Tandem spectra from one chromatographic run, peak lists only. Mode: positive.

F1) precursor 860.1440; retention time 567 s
moz=99.0805 | intensity=20
moz=115.0756 | intensity=21
moz=157.1217 | intensity=100
moz=175.1321 | intensity=12
moz=215.1628 | intensity=28
moz=233.1733 | intensity=26
moz=234.1767 | intensity=12
moz=269.2508 | intensity=15
moz=270.2466 | intensity=11
moz=273.2051 | intensity=24
moz=290.7179 | intensity=10
moz=291.2172 | intensity=14
moz=295.1876 | intensity=12
moz=353.2267 | intensity=11
moz=365.0172 | intensity=9
moz=371.2411 | intensity=24
moz=447.2961 | intensity=9
moz=527.3524 | intensity=13
moz=545.3621 | intensity=10
moz=586.3937 | intensity=10
moz=641.9459 | intensity=9
moz=700.4860 | intensity=9
moz=737.5204 | intensity=11
moz=785.5497 | intensity=12
moz=792.5903 | intensity=16
moz=853.5829 | intensity=15
moz=857.5994 | intensity=18
moz=858.6297 | intensity=11

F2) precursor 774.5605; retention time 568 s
moz=115.0760 | intensity=12
moz=115.1115 | intensity=40
moz=116.1170 | intensity=7
moz=117.0911 | intensity=34
moz=118.0965 | intensity=6
moz=159.1488 | intensity=8
moz=173.1529 | intensity=100
moz=174.1570 | intensity=13
moz=175.1346 | intensity=14
moz=231.1977 | intensity=16
moz=233.1747 | intensity=16
moz=249.2088 | intensity=7
moz=262.2516 | intensity=13
moz=263.2591 | intensity=6
moz=307.2503 | intensity=8
moz=369.2599 | intensity=8
moz=371.2402 | intensity=13
moz=427.3044 | intensity=7
moz=429.2858 | intensity=16
moz=445.3052 | intensity=8
moz=485.3583 | intensity=8
moz=487.3230 | intensity=9
moz=501.3360 | intensity=7
moz=601.4340 | intensity=8
moz=659.4792 | intensity=9
moz=771.5446 | intensity=9
moz=772.5827 | intensity=8
moz=774.5574 | intensity=10

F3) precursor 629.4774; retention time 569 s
moz=93.0697 | intensity=2
moz=101.0693 | intensity=4
moz=139.1113 | intensity=2
moz=177.0946 | intensity=2
moz=215.1474 | intensity=2
moz=221.0765 | intensity=2
moz=243.1750 | intensity=2
moz=261.1519 | intensity=2
moz=267.1786 | intensity=3
moz=285.0858 | intensity=3
moz=291.1907 | intensity=2
moz=293.1412 | intensity=2
moz=301.1417 | intensity=3
moz=313.0532 | intensity=3
moz=313.2787 | intensity=3
moz=317.1728 | intensity=100
moz=318.1751 | intensity=25
moz=319.1837 | intensity=3
moz=321.9311 | intensity=2
moz=345.2071 | intensity=6
moz=347.2163 | intensity=5
moz=373.2594 | intensity=3
moz=375.2551 | intensity=3
moz=479.2455 | intensity=3
moz=559.4272 | intensity=2
moz=584.4805 | intensity=3
moz=626.4960 | intensity=3
moz=629.4756 | intensity=19

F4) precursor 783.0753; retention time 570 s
moz=115.1120 | intensity=42
moz=117.0910 | intensity=23
moz=173.1539 | intensity=100
moz=174.1573 | intensity=9
moz=175.1335 | intensity=13
moz=185.1348 | intensity=13
moz=214.1547 | intensity=13
moz=231.1959 | intensity=35
moz=232.1988 | intensity=6
moz=233.1769 | intensity=13
moz=243.1765 | intensity=6
moz=272.1974 | intensity=4
moz=289.2368 | intensity=10
moz=311.2192 | intensity=8
moz=347.2818 | intensity=9
moz=369.2625 | intensity=8
moz=371.2401 | intensity=9
moz=387.2731 | intensity=6
moz=427.3040 | intensity=6
moz=429.2828 | intensity=15
moz=445.3156 | intensity=5
moz=485.3482 | intensity=6
moz=487.3252 | intensity=8
moz=543.3915 | intensity=4
moz=545.3688 | intensity=4
moz=659.4673 | intensity=5
moz=679.4639 | intensity=4
moz=783.0715 | intensity=4

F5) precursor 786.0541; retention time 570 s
moz=115.1115 | intensity=5
moz=116.1147 | intensity=1
moz=117.0914 | intensity=2
moz=173.1535 | intensity=12
moz=174.1572 | intensity=2
moz=185.1353 | intensity=3
moz=214.1551 | intensity=2
moz=231.1959 | intensity=4
moz=232.1982 | intensity=1
moz=233.1745 | intensity=1
moz=243.1750 | intensity=1
moz=249.2051 | intensity=1
moz=255.1567 | intensity=1
moz=289.2383 | intensity=1
moz=311.2197 | intensity=2
moz=313.2042 | intensity=1
moz=369.2622 | intensity=2
moz=371.2413 | intensity=3
moz=387.2724 | intensity=1
moz=427.3036 | intensity=1
moz=429.2820 | intensity=3
moz=445.3130 | intensity=1
moz=487.3241 | intensity=2
moz=543.3866 | intensity=1
moz=601.4297 | intensity=1
moz=786.0541 | intensity=100

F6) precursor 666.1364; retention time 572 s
moz=117.0893 | intensity=14
moz=123.0381 | intensity=11
moz=165.0925 | intensity=8
moz=175.1301 | intensity=43
moz=183.0639 | intensity=13
moz=203.0111 | intensity=10
moz=283.2651 | intensity=14
moz=291.2137 | intensity=10
moz=309.2768 | intensity=54
moz=310.2784 | intensity=23
moz=311.2938 | intensity=100
moz=312.2705 | intensity=11
moz=312.2966 | intensity=17
moz=322.1988 | intensity=8
moz=331.2037 | intensity=9
moz=371.2436 | intensity=15
moz=385.2316 | intensity=9
moz=389.2542 | intensity=13
moz=390.2563 | intensity=11
moz=430.2926 | intensity=11
moz=447.2905 | intensity=8
moz=505.3353 | intensity=16
moz=563.3856 | intensity=8
moz=663.3644 | intensity=10
moz=663.5562 | intensity=24
moz=663.9133 | intensity=10
moz=664.5641 | intensity=9
moz=664.6219 | intensity=21

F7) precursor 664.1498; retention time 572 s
moz=117.0900 | intensity=41
moz=135.1167 | intensity=14
moz=157.1196 | intensity=15
moz=175.0348 | intensity=12
moz=175.1345 | intensity=22
moz=233.1739 | intensity=24
moz=255.1565 | intensity=13
moz=284.2656 | intensity=14
moz=291.2209 | intensity=13
moz=309.2795 | intensity=87
moz=310.2819 | intensity=30
moz=311.2941 | intensity=100
moz=312.2980 | intensity=15
moz=313.2027 | intensity=24
moz=351.1711 | intensity=16
moz=351.2282 | intensity=13
moz=400.2704 | intensity=16
moz=429.2821 | intensity=16
moz=429.7929 | intensity=13
moz=438.2939 | intensity=17
moz=447.2648 | intensity=14
moz=495.2570 | intensity=13
moz=505.3398 | intensity=18
moz=506.3418 | intensity=15
moz=621.4166 | intensity=18
moz=647.7874 | intensity=13
moz=661.5025 | intensity=31
moz=662.5078 | intensity=27

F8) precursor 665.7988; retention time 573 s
moz=87.0424 | intensity=15
moz=97.0652 | intensity=11
moz=117.0897 | intensity=42
moz=175.1340 | intensity=54
moz=186.1200 | intensity=11
moz=233.1767 | intensity=19
moz=249.1540 | intensity=11
moz=293.1686 | intensity=12
moz=309.2763 | intensity=88
moz=310.2821 | intensity=23
moz=311.2937 | intensity=100
moz=312.2956 | intensity=33
moz=313.1997 | intensity=11
moz=385.2345 | intensity=15
moz=447.2897 | intensity=33
moz=448.2899 | intensity=11
moz=496.3281 | intensity=14
moz=503.3158 | intensity=17
moz=505.3333 | intensity=17
moz=561.3626 | intensity=14
moz=563.3777 | intensity=12
moz=621.4130 | intensity=16
moz=622.4309 | intensity=12
moz=661.4526 | intensity=12
moz=662.4592 | intensity=12

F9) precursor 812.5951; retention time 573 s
moz=117.0888 | intensity=26
moz=155.0671 | intensity=9
moz=173.1511 | intensity=51
moz=174.1568 | intensity=11
moz=175.1358 | intensity=12
moz=195.8006 | intensity=11
moz=195.9901 | intensity=10
moz=227.1941 | intensity=9
moz=231.1939 | intensity=16
moz=233.1792 | intensity=27
moz=255.2297 | intensity=100
moz=256.2369 | intensity=13
moz=269.2463 | intensity=27
moz=283.2624 | intensity=69
moz=284.2658 | intensity=18
moz=289.2355 | intensity=11
moz=292.2270 | intensity=9
moz=305.8879 | intensity=9
moz=327.2843 | intensity=10
moz=369.2630 | intensity=9
moz=429.2834 | intensity=11
moz=465.3343 | intensity=12
moz=487.5758 | intensity=9
moz=503.2965 | intensity=10
moz=785.5347 | intensity=14
moz=809.6572 | intensity=9
moz=810.6422 | intensity=20
moz=812.5878 | intensity=17

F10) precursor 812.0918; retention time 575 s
moz=99.0804 | intensity=15
moz=115.1110 | intensity=55
moz=117.0912 | intensity=36
moz=173.1538 | intensity=100
moz=174.1540 | intensity=13
moz=176.1429 | intensity=13
moz=177.1143 | intensity=14
moz=214.1563 | intensity=17
moz=227.1984 | intensity=17
moz=231.1950 | intensity=51
moz=233.1743 | intensity=30
moz=234.1762 | intensity=13
moz=243.1762 | intensity=15
moz=251.1844 | intensity=18
moz=255.2333 | intensity=18
moz=272.1947 | intensity=14
moz=283.2631 | intensity=53
moz=284.2636 | intensity=25
moz=290.2368 | intensity=14
moz=291.2169 | intensity=17
moz=301.7162 | intensity=13
moz=369.2597 | intensity=19
moz=429.2754 | intensity=20
moz=487.3232 | intensity=22
moz=505.3489 | intensity=13
moz=603.4131 | intensity=13
moz=795.5501 | intensity=14
moz=809.6541 | intensity=21

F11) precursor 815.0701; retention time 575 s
moz=115.1115 | intensity=9
moz=117.0890 | intensity=5
moz=173.1535 | intensity=18
moz=174.1551 | intensity=7
moz=175.1343 | intensity=4
moz=231.1936 | intensity=10
moz=233.1747 | intensity=3
moz=283.2637 | intensity=5
moz=289.2388 | intensity=8
moz=313.1990 | intensity=4
moz=329.2284 | intensity=3
moz=347.2692 | intensity=5
moz=371.2443 | intensity=7
moz=387.2686 | intensity=5
moz=417.2520 | intensity=3
moz=429.2835 | intensity=6
moz=430.2941 | intensity=5
moz=485.3480 | intensity=7
moz=487.3247 | intensity=6
moz=545.3588 | intensity=3
moz=563.4132 | intensity=3
moz=601.4310 | intensity=3
moz=609.4254 | intensity=3
moz=617.5295 | intensity=3
moz=679.4562 | intensity=3
moz=718.5163 | intensity=4
moz=776.5629 | intensity=4
moz=815.0722 | intensity=100

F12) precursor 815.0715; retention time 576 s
moz=115.1108 | intensity=8
moz=117.0908 | intensity=4
moz=118.0931 | intensity=3
moz=173.1536 | intensity=23
moz=174.1568 | intensity=3
moz=175.1325 | intensity=3
moz=185.1321 | intensity=2
moz=214.1548 | intensity=4
moz=231.1958 | intensity=10
moz=232.1978 | intensity=2
moz=233.1769 | intensity=3
moz=243.1750 | intensity=4
moz=255.1562 | intensity=3
moz=272.2013 | intensity=3
moz=311.2188 | intensity=3
moz=369.2592 | intensity=3
moz=370.2670 | intensity=2
moz=371.2091 | intensity=3
moz=371.2404 | intensity=4
moz=387.2702 | intensity=3
moz=427.3008 | intensity=3
moz=429.2801 | intensity=6
moz=445.2867 | intensity=2
moz=503.3534 | intensity=2
moz=543.3892 | intensity=3
moz=659.4589 | intensity=2
moz=815.0721 | intensity=100

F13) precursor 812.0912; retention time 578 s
moz=115.1113 | intensity=45
moz=117.0902 | intensity=30
moz=159.1393 | intensity=8
moz=173.1531 | intensity=100
moz=174.1559 | intensity=13
moz=175.1327 | intensity=18
moz=185.1342 | intensity=18
moz=214.1540 | intensity=28
moz=231.1950 | intensity=46
moz=232.1984 | intensity=11
moz=233.1734 | intensity=19
moz=243.1759 | intensity=12
moz=249.2050 | intensity=6
moz=289.2358 | intensity=15
moz=311.2185 | intensity=9
moz=313.1998 | intensity=6
moz=347.2777 | intensity=8
moz=369.2594 | intensity=12
moz=370.2648 | intensity=7
moz=371.2383 | intensity=16
moz=387.2728 | intensity=8
moz=429.2805 | intensity=18
moz=485.3440 | intensity=10
moz=487.3242 | intensity=14
moz=543.3809 | intensity=7
moz=601.4271 | intensity=8
moz=717.5110 | intensity=6
moz=795.5500 | intensity=7

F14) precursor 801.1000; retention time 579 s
moz=115.0815 | intensity=14
moz=115.1116 | intensity=38
moz=117.0895 | intensity=51
moz=123.0356 | intensity=13
moz=157.1166 | intensity=12
moz=173.1530 | intensity=100
moz=174.1570 | intensity=20
moz=175.1319 | intensity=24
moz=214.1634 | intensity=11
moz=231.1963 | intensity=34
moz=233.1739 | intensity=28
moz=234.1924 | intensity=10
moz=255.1580 | intensity=13
moz=289.2350 | intensity=13
moz=311.2111 | intensity=10
moz=369.2588 | intensity=22
moz=371.2395 | intensity=20
moz=388.2714 | intensity=10
moz=422.3394 | intensity=10
moz=429.2823 | intensity=16
moz=492.2924 | intensity=14
moz=539.4092 | intensity=12
moz=547.4066 | intensity=10
moz=601.4224 | intensity=21
moz=619.4319 | intensity=11
moz=714.5272 | intensity=10
moz=727.4949 | intensity=10
moz=783.8096 | intensity=10

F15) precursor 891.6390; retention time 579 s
moz=115.0754 | intensity=9
moz=157.1220 | intensity=100
moz=158.1263 | intensity=35
moz=173.1049 | intensity=8
moz=175.1323 | intensity=8
moz=183.1139 | intensity=10
moz=206.1378 | intensity=17
moz=215.0970 | intensity=8
moz=215.1652 | intensity=27
moz=231.1971 | intensity=13
moz=233.1753 | intensity=11
moz=234.1794 | intensity=8
moz=247.1139 | intensity=9
moz=295.2267 | intensity=8
moz=349.2627 | intensity=10
moz=354.2260 | intensity=10
moz=411.2754 | intensity=8
moz=429.2750 | intensity=15
moz=430.2902 | intensity=10
moz=487.3285 | intensity=9
moz=545.3682 | intensity=13
moz=722.5504 | intensity=8
moz=814.5665 | intensity=11
moz=815.0845 | intensity=11
moz=841.5403 | intensity=9
moz=887.6367 | intensity=9
moz=888.6593 | intensity=13
moz=891.6311 | intensity=19

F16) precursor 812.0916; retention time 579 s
moz=99.0808 | intensity=5
moz=115.1115 | intensity=39
moz=117.0904 | intensity=36
moz=159.1380 | intensity=5
moz=173.1530 | intensity=100
moz=174.1573 | intensity=13
moz=175.1326 | intensity=17
moz=185.1333 | intensity=15
moz=214.1545 | intensity=16
moz=231.1952 | intensity=40
moz=232.1988 | intensity=8
moz=233.1743 | intensity=26
moz=243.1763 | intensity=11
moz=289.2357 | intensity=17
moz=291.2152 | intensity=7
moz=311.2190 | intensity=11
moz=347.2784 | intensity=7
moz=369.2614 | intensity=11
moz=371.2386 | intensity=14
moz=372.2441 | intensity=5
moz=387.2718 | intensity=8
moz=427.3017 | intensity=7
moz=429.2821 | intensity=20
moz=445.3156 | intensity=12
moz=485.3440 | intensity=7
moz=487.3229 | intensity=10
moz=543.3870 | intensity=7
moz=795.5443 | intensity=7

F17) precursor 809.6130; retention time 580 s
moz=115.0761 | intensity=4
moz=115.1114 | intensity=29
moz=117.0906 | intensity=30
moz=173.1530 | intensity=100
moz=174.1562 | intensity=11
moz=175.1315 | intensity=17
moz=185.1357 | intensity=5
moz=214.1524 | intensity=7
moz=231.1942 | intensity=30
moz=233.1743 | intensity=23
moz=249.2041 | intensity=4
moz=255.1569 | intensity=5
moz=289.2369 | intensity=9
moz=291.2143 | intensity=6
moz=307.2470 | intensity=5
moz=311.2162 | intensity=9
moz=347.2797 | intensity=6
moz=369.2626 | intensity=9
moz=371.2392 | intensity=8
moz=427.2992 | intensity=6
moz=429.2803 | intensity=9
moz=430.2816 | intensity=4
moz=485.3464 | intensity=4
moz=487.3248 | intensity=5
moz=503.3555 | intensity=4
moz=543.3898 | intensity=5
moz=545.3630 | intensity=4
moz=677.4858 | intensity=4

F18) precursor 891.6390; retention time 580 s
moz=99.0798 | intensity=25
moz=101.0953 | intensity=16
moz=117.0893 | intensity=20
moz=157.1228 | intensity=100
moz=158.1252 | intensity=58
moz=175.1290 | intensity=19
moz=206.1375 | intensity=18
moz=215.1634 | intensity=68
moz=235.1644 | intensity=18
moz=271.2554 | intensity=15
moz=272.1943 | intensity=18
moz=273.1796 | intensity=16
moz=273.2015 | intensity=28
moz=274.2088 | intensity=20
moz=295.1895 | intensity=17
moz=313.1949 | intensity=23
moz=330.2440 | intensity=16
moz=353.2252 | intensity=16
moz=371.2405 | intensity=20
moz=429.2869 | intensity=28
moz=469.3036 | intensity=23
moz=546.3669 | intensity=16
moz=644.4344 | intensity=19
moz=812.0981 | intensity=15
moz=812.6211 | intensity=19
moz=814.5764 | intensity=22
moz=815.0804 | intensity=37
moz=888.6308 | intensity=16

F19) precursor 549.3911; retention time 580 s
moz=123.0842 | intensity=51
moz=165.0429 | intensity=51
moz=181.0233 | intensity=60
moz=193.0101 | intensity=68
moz=245.1176 | intensity=59
moz=298.3455 | intensity=100
moz=315.2015 | intensity=52
moz=327.2327 | intensity=89
moz=331.2054 | intensity=89
moz=369.2766 | intensity=56
moz=408.2695 | intensity=56
moz=429.2685 | intensity=68
moz=477.4579 | intensity=59
moz=496.8540 | intensity=59
moz=503.3560 | intensity=70

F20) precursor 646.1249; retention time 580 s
moz=115.0751 | intensity=10
moz=115.1088 | intensity=13
moz=121.0687 | intensity=10
moz=151.1517 | intensity=17
moz=153.0536 | intensity=9
moz=173.1584 | intensity=26
moz=203.1258 | intensity=11
moz=212.1311 | intensity=10
moz=249.1118 | intensity=14
moz=255.1548 | intensity=17
moz=289.2334 | intensity=9
moz=301.0485 | intensity=13
moz=313.1991 | intensity=12
moz=319.1930 | intensity=10
moz=339.1003 | intensity=10
moz=341.1571 | intensity=13
moz=361.2352 | intensity=100
moz=362.2359 | intensity=23
moz=363.2402 | intensity=12
moz=470.2618 | intensity=11
moz=473.3850 | intensity=10
moz=527.4335 | intensity=9
moz=618.1275 | intensity=9
moz=619.4502 | intensity=12
moz=642.3991 | intensity=10
moz=643.3996 | intensity=11
moz=643.4831 | intensity=17
moz=644.0961 | intensity=10

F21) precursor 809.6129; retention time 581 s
moz=99.0798 | intensity=5
moz=101.0967 | intensity=6
moz=115.0755 | intensity=8
moz=115.1113 | intensity=42
moz=117.0905 | intensity=25
moz=173.1529 | intensity=100
moz=174.1562 | intensity=9
moz=175.1311 | intensity=16
moz=231.1948 | intensity=37
moz=233.1738 | intensity=30
moz=249.2050 | intensity=6
moz=255.1572 | intensity=8
moz=289.2347 | intensity=12
moz=291.2156 | intensity=6
moz=311.2188 | intensity=6
moz=347.2784 | intensity=7
moz=369.2592 | intensity=10
moz=371.2391 | intensity=10
moz=372.2415 | intensity=5
moz=387.2723 | intensity=7
moz=427.3028 | intensity=6
moz=429.2816 | intensity=12
moz=445.3118 | intensity=5
moz=485.3429 | intensity=6
moz=487.3237 | intensity=6
moz=488.3269 | intensity=5
moz=543.3841 | intensity=4
moz=619.4362 | intensity=5

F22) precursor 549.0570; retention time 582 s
moz=155.0349 | intensity=33
moz=173.1510 | intensity=75
moz=175.0291 | intensity=28
moz=184.8941 | intensity=30
moz=192.9880 | intensity=30
moz=209.0822 | intensity=32
moz=211.1317 | intensity=31
moz=255.1553 | intensity=37
moz=260.1447 | intensity=28
moz=283.0810 | intensity=29
moz=298.3504 | intensity=100
moz=322.1266 | intensity=29
moz=375.3271 | intensity=31
moz=427.3019 | intensity=42
moz=487.3211 | intensity=43
moz=546.5380 | intensity=28
moz=547.3147 | intensity=32

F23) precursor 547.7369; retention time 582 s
moz=93.0655 | intensity=67
moz=115.0730 | intensity=73
moz=115.1095 | intensity=67
moz=117.0902 | intensity=73
moz=121.0863 | intensity=63
moz=176.0370 | intensity=65
moz=195.2132 | intensity=71
moz=297.0950 | intensity=61
moz=298.3466 | intensity=92
moz=311.2210 | intensity=61
moz=321.2233 | intensity=100
moz=329.1543 | intensity=78
moz=331.1712 | intensity=67
moz=387.2705 | intensity=65
moz=389.2504 | intensity=61
moz=437.8012 | intensity=80
moz=486.3612 | intensity=78
moz=545.3602 | intensity=84

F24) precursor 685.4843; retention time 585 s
moz=88.0480 | intensity=9
moz=117.0931 | intensity=28
moz=175.1352 | intensity=29
moz=186.1259 | intensity=16
moz=291.2121 | intensity=17
moz=293.1690 | intensity=14
moz=313.1900 | intensity=10
moz=313.1954 | intensity=18
moz=331.2087 | intensity=13
moz=371.2397 | intensity=13
moz=377.2338 | intensity=14
moz=380.2487 | intensity=14
moz=385.2291 | intensity=11
moz=389.2427 | intensity=11
moz=403.2482 | intensity=21
moz=417.2458 | intensity=12
moz=429.2824 | intensity=12
moz=430.2904 | intensity=13
moz=447.3002 | intensity=26
moz=467.3065 | intensity=12
moz=496.3293 | intensity=11
moz=505.3384 | intensity=18
moz=554.3704 | intensity=14
moz=583.4084 | intensity=10
moz=621.4198 | intensity=10
moz=627.5670 | intensity=10
moz=679.4575 | intensity=10
moz=683.5418 | intensity=100

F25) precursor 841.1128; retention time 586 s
moz=115.1116 | intensity=49
moz=116.1128 | intensity=13
moz=117.0896 | intensity=27
moz=157.1240 | intensity=19
moz=173.1531 | intensity=100
moz=174.1566 | intensity=17
moz=175.1333 | intensity=32
moz=185.1331 | intensity=14
moz=203.1618 | intensity=11
moz=231.1951 | intensity=25
moz=232.1968 | intensity=11
moz=233.1767 | intensity=21
moz=249.2002 | intensity=17
moz=269.7236 | intensity=12
moz=272.2084 | intensity=13
moz=301.2189 | intensity=11
moz=307.2489 | intensity=11
moz=369.2604 | intensity=11
moz=371.2442 | intensity=19
moz=429.2793 | intensity=15
moz=543.3781 | intensity=11
moz=545.3636 | intensity=17
moz=619.4402 | intensity=12
moz=773.6206 | intensity=11
moz=838.6411 | intensity=11
moz=839.1669 | intensity=12
moz=839.5582 | intensity=11
moz=841.1129 | intensity=15

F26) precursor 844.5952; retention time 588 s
moz=115.1122 | intensity=11
moz=157.1247 | intensity=7
moz=173.1537 | intensity=33
moz=174.1580 | intensity=12
moz=186.1400 | intensity=5
moz=214.1554 | intensity=8
moz=231.1933 | intensity=8
moz=232.2051 | intensity=6
moz=289.2365 | intensity=8
moz=311.2206 | intensity=8
moz=329.1553 | intensity=5
moz=369.2622 | intensity=8
moz=371.2400 | intensity=6
moz=427.2991 | intensity=8
moz=428.3132 | intensity=5
moz=429.2850 | intensity=11
moz=430.2859 | intensity=7
moz=485.3429 | intensity=8
moz=487.3235 | intensity=7
moz=544.3937 | intensity=5
moz=561.3835 | intensity=5
moz=841.1309 | intensity=5
moz=841.5876 | intensity=6
moz=841.9242 | intensity=7
moz=842.1213 | intensity=5
moz=842.7530 | intensity=6
moz=844.5953 | intensity=100

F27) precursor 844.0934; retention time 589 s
moz=115.1116 | intensity=7
moz=116.1136 | intensity=3
moz=117.0908 | intensity=6
moz=173.1540 | intensity=20
moz=174.1573 | intensity=2
moz=175.1377 | intensity=2
moz=197.0820 | intensity=2
moz=203.1296 | intensity=2
moz=214.1562 | intensity=4
moz=231.1957 | intensity=10
moz=233.1748 | intensity=3
moz=243.1772 | intensity=2
moz=289.2369 | intensity=3
moz=311.2227 | intensity=3
moz=347.2768 | intensity=2
moz=369.2665 | intensity=6
moz=371.2442 | intensity=3
moz=429.2849 | intensity=4
moz=430.2828 | intensity=3
moz=445.3147 | intensity=3
moz=485.3414 | intensity=3
moz=504.3596 | intensity=2
moz=545.3660 | intensity=2
moz=659.4689 | intensity=2
moz=841.6216 | intensity=3
moz=841.9074 | intensity=2
moz=844.0933 | intensity=100

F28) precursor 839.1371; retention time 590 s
moz=101.0947 | intensity=10
moz=115.0756 | intensity=6
moz=115.1125 | intensity=31
moz=117.0909 | intensity=26
moz=157.1211 | intensity=6
moz=159.1382 | intensity=6
moz=173.1536 | intensity=100
moz=174.1573 | intensity=14
moz=175.1330 | intensity=20
moz=191.1620 | intensity=5
moz=231.1965 | intensity=36
moz=233.1745 | intensity=20
moz=243.1750 | intensity=8
moz=249.2045 | intensity=6
moz=289.2376 | intensity=6
moz=307.2509 | intensity=8
moz=308.2376 | intensity=8
moz=313.1990 | intensity=6
moz=347.2794 | intensity=8
moz=369.2599 | intensity=15
moz=371.2417 | intensity=7
moz=427.3059 | intensity=6
moz=429.2827 | intensity=10
moz=445.3107 | intensity=7
moz=485.3380 | intensity=6
moz=487.3256 | intensity=11
moz=543.3875 | intensity=6
moz=561.3970 | intensity=6

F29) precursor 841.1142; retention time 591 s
moz=115.1106 | intensity=39
moz=117.0904 | intensity=33
moz=159.1377 | intensity=9
moz=173.1534 | intensity=100
moz=174.1553 | intensity=10
moz=175.1318 | intensity=15
moz=185.1332 | intensity=9
moz=214.1554 | intensity=13
moz=231.1953 | intensity=50
moz=232.1986 | intensity=9
moz=233.1742 | intensity=22
moz=234.1770 | intensity=7
moz=243.1771 | intensity=9
moz=289.2407 | intensity=15
moz=311.2187 | intensity=9
moz=347.2755 | intensity=8
moz=370.2643 | intensity=7
moz=371.2425 | intensity=13
moz=387.2747 | intensity=9
moz=427.2984 | intensity=7
moz=429.2838 | intensity=17
moz=445.3144 | intensity=6
moz=485.3421 | intensity=8
moz=487.3243 | intensity=8
moz=543.3864 | intensity=7
moz=601.4285 | intensity=7
moz=737.4997 | intensity=7
moz=838.6404 | intensity=7

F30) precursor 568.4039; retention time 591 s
moz=117.0914 | intensity=57
moz=148.0076 | intensity=43
moz=162.9934 | intensity=38
moz=173.1526 | intensity=87
moz=174.1584 | intensity=40
moz=214.1549 | intensity=85
moz=232.2020 | intensity=37
moz=282.2774 | intensity=61
moz=283.2782 | intensity=45
moz=310.3104 | intensity=88
moz=389.2509 | intensity=39
moz=429.2817 | intensity=41
moz=563.3782 | intensity=100
moz=565.6512 | intensity=37

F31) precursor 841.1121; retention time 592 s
moz=115.0756 | intensity=6
moz=115.1117 | intensity=32
moz=116.1157 | intensity=5
moz=117.0905 | intensity=20
moz=173.1536 | intensity=100
moz=174.1554 | intensity=11
moz=175.1318 | intensity=12
moz=185.1344 | intensity=6
moz=214.1540 | intensity=12
moz=231.1943 | intensity=32
moz=232.1990 | intensity=9
moz=233.1736 | intensity=18
moz=243.1750 | intensity=7
moz=255.1570 | intensity=5
moz=272.1973 | intensity=4
moz=289.2372 | intensity=13
moz=291.2176 | intensity=5
moz=311.2192 | intensity=6
moz=313.1993 | intensity=5
moz=347.2815 | intensity=10
moz=369.2598 | intensity=10
moz=371.2404 | intensity=12
moz=387.2718 | intensity=11
moz=429.2842 | intensity=14
moz=485.3434 | intensity=5
moz=487.3246 | intensity=6
moz=543.3901 | intensity=8
moz=841.1092 | intensity=9

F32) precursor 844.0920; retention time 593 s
moz=115.1110 | intensity=8
moz=117.0888 | intensity=3
moz=173.1523 | intensity=23
moz=174.1552 | intensity=4
moz=175.1272 | intensity=2
moz=185.1343 | intensity=4
moz=214.1528 | intensity=3
moz=231.1941 | intensity=8
moz=232.2005 | intensity=2
moz=233.1760 | intensity=2
moz=255.1587 | intensity=3
moz=289.2376 | intensity=4
moz=311.2189 | intensity=3
moz=369.2602 | intensity=3
moz=371.2393 | intensity=4
moz=372.2432 | intensity=2
moz=388.2767 | intensity=2
moz=427.2999 | intensity=3
moz=429.2783 | intensity=5
moz=445.3126 | intensity=2
moz=446.3106 | intensity=2
moz=487.3228 | intensity=3
moz=543.3868 | intensity=3
moz=545.3660 | intensity=2
moz=661.4407 | intensity=2
moz=841.1174 | intensity=2
moz=841.6106 | intensity=2
moz=844.0933 | intensity=100

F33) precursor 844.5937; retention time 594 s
moz=115.1115 | intensity=11
moz=117.0911 | intensity=13
moz=173.1534 | intensity=36
moz=174.1553 | intensity=4
moz=185.1321 | intensity=6
moz=231.1961 | intensity=14
moz=233.1726 | intensity=6
moz=311.2191 | intensity=3
moz=369.2641 | intensity=3
moz=371.2357 | intensity=5
moz=372.2458 | intensity=3
moz=387.2737 | intensity=3
moz=427.3010 | intensity=6
moz=429.2800 | intensity=6
moz=445.3129 | intensity=4
moz=487.3186 | intensity=6
moz=543.3841 | intensity=4
moz=795.5474 | intensity=4
moz=841.6079 | intensity=4
moz=842.1033 | intensity=3
moz=842.6210 | intensity=3
moz=844.5918 | intensity=100

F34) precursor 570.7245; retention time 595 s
moz=95.0996 | intensity=16
moz=105.0046 | intensity=17
moz=107.0861 | intensity=17
moz=127.0596 | intensity=15
moz=151.0515 | intensity=15
moz=160.1398 | intensity=18
moz=173.1546 | intensity=25
moz=215.1176 | intensity=18
moz=249.1126 | intensity=28
moz=255.1241 | intensity=17
moz=273.1022 | intensity=19
moz=311.2212 | intensity=18
moz=312.2179 | intensity=16
moz=327.0602 | intensity=17
moz=371.2433 | intensity=19
moz=375.1499 | intensity=18
moz=431.2923 | intensity=15
moz=447.3113 | intensity=18
moz=515.3386 | intensity=17
moz=524.8531 | intensity=15
moz=553.2895 | intensity=23
moz=554.3925 | intensity=18
moz=570.7279 | intensity=100

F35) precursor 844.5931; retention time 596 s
moz=115.1104 | intensity=9
moz=157.1244 | intensity=3
moz=159.1411 | intensity=3
moz=173.1534 | intensity=31
moz=174.1583 | intensity=6
moz=185.1377 | intensity=4
moz=214.1558 | intensity=4
moz=231.1960 | intensity=9
moz=233.1758 | intensity=5
moz=255.1412 | intensity=3
moz=307.2487 | intensity=4
moz=313.2014 | intensity=3
moz=369.2603 | intensity=4
moz=371.2442 | intensity=7
moz=387.2306 | intensity=3
moz=427.2989 | intensity=4
moz=429.2830 | intensity=6
moz=446.3072 | intensity=3
moz=487.3241 | intensity=7
moz=545.3597 | intensity=3
moz=559.3817 | intensity=4
moz=738.4982 | intensity=3
moz=841.5302 | intensity=3
moz=841.6068 | intensity=3
moz=842.2544 | intensity=3
moz=842.4130 | intensity=3
moz=844.5947 | intensity=100

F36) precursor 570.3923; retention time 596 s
moz=123.0403 | intensity=16
moz=155.0651 | intensity=20
moz=158.9703 | intensity=22
moz=169.0508 | intensity=13
moz=173.0225 | intensity=13
moz=174.1592 | intensity=17
moz=195.9907 | intensity=15
moz=211.2045 | intensity=13
moz=216.1152 | intensity=14
moz=232.1526 | intensity=14
moz=254.9774 | intensity=13
moz=259.1602 | intensity=14
moz=280.9747 | intensity=15
moz=283.1152 | intensity=14
moz=313.2023 | intensity=18
moz=369.2564 | intensity=14
moz=369.4177 | intensity=14
moz=501.1572 | intensity=13
moz=559.5963 | intensity=13
moz=563.3746 | intensity=14
moz=570.3923 | intensity=100

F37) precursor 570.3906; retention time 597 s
moz=115.0988 | intensity=11
moz=128.9500 | intensity=10
moz=142.9373 | intensity=11
moz=155.0649 | intensity=12
moz=171.0294 | intensity=11
moz=173.1571 | intensity=29
moz=195.9722 | intensity=19
moz=214.1579 | intensity=11
moz=226.9512 | intensity=10
moz=263.0503 | intensity=10
moz=263.9562 | intensity=15
moz=283.2579 | intensity=11
moz=295.9011 | intensity=15
moz=296.8351 | intensity=9
moz=299.9684 | intensity=10
moz=301.2010 | intensity=11
moz=317.8764 | intensity=12
moz=347.2798 | intensity=10
moz=387.2811 | intensity=10
moz=485.3586 | intensity=12
moz=487.3249 | intensity=11
moz=496.3357 | intensity=10
moz=505.3791 | intensity=12
moz=570.3897 | intensity=100

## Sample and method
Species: Homo sapiens
Acquired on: maXis
Preparation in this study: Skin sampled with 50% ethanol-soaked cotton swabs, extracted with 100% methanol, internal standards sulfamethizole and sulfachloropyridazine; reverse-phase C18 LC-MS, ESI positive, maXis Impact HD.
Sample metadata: extract: methanol 100%; material: face skin swab; time: lab visit; method: reverse phase C18, ESI positive, maXis Impact HD; treatment: immunosuppressant therapy after organ transplant; side: Left; clinical group: transplant recipients, chronic illness
Project: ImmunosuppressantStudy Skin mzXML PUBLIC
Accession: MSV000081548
